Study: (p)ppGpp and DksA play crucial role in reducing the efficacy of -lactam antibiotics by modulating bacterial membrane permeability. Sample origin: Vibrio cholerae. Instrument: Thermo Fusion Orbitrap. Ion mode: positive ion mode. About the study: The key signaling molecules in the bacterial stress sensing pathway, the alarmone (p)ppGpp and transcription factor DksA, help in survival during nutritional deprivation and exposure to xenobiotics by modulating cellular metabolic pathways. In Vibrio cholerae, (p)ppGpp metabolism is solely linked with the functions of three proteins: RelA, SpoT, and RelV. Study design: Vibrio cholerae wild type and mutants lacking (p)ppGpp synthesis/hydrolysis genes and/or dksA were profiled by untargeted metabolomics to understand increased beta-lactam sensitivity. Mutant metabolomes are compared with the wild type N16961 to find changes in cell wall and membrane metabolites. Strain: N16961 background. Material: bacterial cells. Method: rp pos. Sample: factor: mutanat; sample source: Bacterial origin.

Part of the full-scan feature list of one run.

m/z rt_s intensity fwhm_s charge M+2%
429.025 98 4.3e3 9 - -
292.959 98 4.0e3 9 - -
136.076 98 3.6e3 19 - -
104.071 98 3.6e3 12 - -
312.980 98 3.4e3 9 - -
231.196 98 3.1e3 14 - -
175.002 100 2.0e4 11 - -
130.965 100 1.7e4 16 - -
351.055 100 8.7e3 7 - -
142.131 100 4.7e3 21 - -
117.055 100 4.4e3 19 - -
160.025 100 3.3e3 7 - -
177.007 100 3.0e3 19 - -
138.043 102 1.3e4 9 - -
433.279 102 9.3e3 7 - -
166.094 102 6.6e3 165 - -
373.081 102 6.1e3 14 - -
419.263 102 6.1e3 9 - -
247.129 102 5.8e3 11 - -
224.114 102 4.4e3 7 - -
197.116 102 3.4e3 21 - -
224.078 104 8.1e3 19 - -
217.107 104 6.4e3 96 - -
375.237 104 5.0e3 9 - -
141.066 104 4.0e3 19 - -
465.128 104 3.9e3 11 - -
299.295 105 9.9e3 149 - -
180.088 105 9.1e3 14 - -
344.091 105 4.7e3 18 - -
113.019 105 4.4e3 35 - -
245.949 105 3.5e3 12 - -
594.158 107 4.8e3 62 - -
251.201 107 3.9e3 25 - -
206.067 107 3.6e3 28 - -
100.039 107 3.2e3 14 - -
152.032 109 2.7e4 11 - -
609.092 109 4.8e3 23 - -
113.964 109 3.1e3 21 - -
105.935 109 2.7e3 11 - -
369.352 111 6.8e3 174 - -
193.121 111 5.9e3 66 - -
253.253 111 5.7e3 214 - -
680.110 111 4.6e3 43 - -
124.120 111 4.3e3 64 - -
270.251 111 4.2e3 16 - -
128.082 112 2.6e4 9 - -
290.135 112 1.2e4 14 - -
162.058 112 1.1e4 7 - -
137.060 112 7.5e3 177 - -
302.172 112 4.1e3 23 - -
90.063 112 3.9e3 19 - -
234.952 112 3.1e3 21 - -
233.113 114 7.5e3 14 - -
272.267 114 4.9e3 19 - -
520.139 114 4.4e3 67 - -
136.120 114 4.1e3 12 - -
107.001 114 4.0e3 11 - -
106.004 114 3.9e3 27 - -
181.071 114 3.7e3 11 - -
225.149 114 3.6e3 35 - -
166.072 116 1.0e4 11 - -
449.122 116 6.5e3 186 - -
201.112 116 5.1e3 44 - -
118.094 116 4.2e3 23 - -
241.205 116 3.8e3 9 - -
83.049 116 3.7e3 12 - -
158.154 118 2.2e4 14 - -
125.003 118 9.3e3 110 - -
225.221 118 8.8e3 324 - -
183.102 118 7.6e3 12 - -
215.201 118 5.5e3 78 - -
153.034 118 4.3e3 12 - -
213.923 118 4.1e3 14 - -
205.122 118 3.9e3 37 - -
321.319 118 3.7e3 21 - -
195.967 118 3.2e3 35 - -
266.042 120 2.0e4 9 - -
270.014 120 1.7e4 9 - -
189.001 120 5.7e3 35 - -
455.407 120 5.4e3 21 - -
81.045 120 5.0e3 60 - -
112.084 120 4.9e3 64 - -
113.023 120 4.7e3 57 - -
155.070 120 4.6e3 53 - -
301.059 120 3.9e3 28 - -
121.017 120 3.7e3 23 - -
70.065 120 3.6e3 28 - -
362.139 120 3.4e3 9 - -
145.035 120 3.2e3 14 - -
252.189 120 3.1e3 9 - -
99.044 121 1.0e4 248 - -
103.039 121 5.1e3 90 - -
297.279 121 4.7e3 145 - -
392.288 121 4.1e3 27 - -
257.211 121 3.7e3 9 - -
242.220 121 3.5e3 30 - -
248.967 123 9.1e3 14 - -
139.050 123 8.2e3 12 - -
193.122 123 7.6e3 9 - -
300.061 123 5.1e3 172 - -
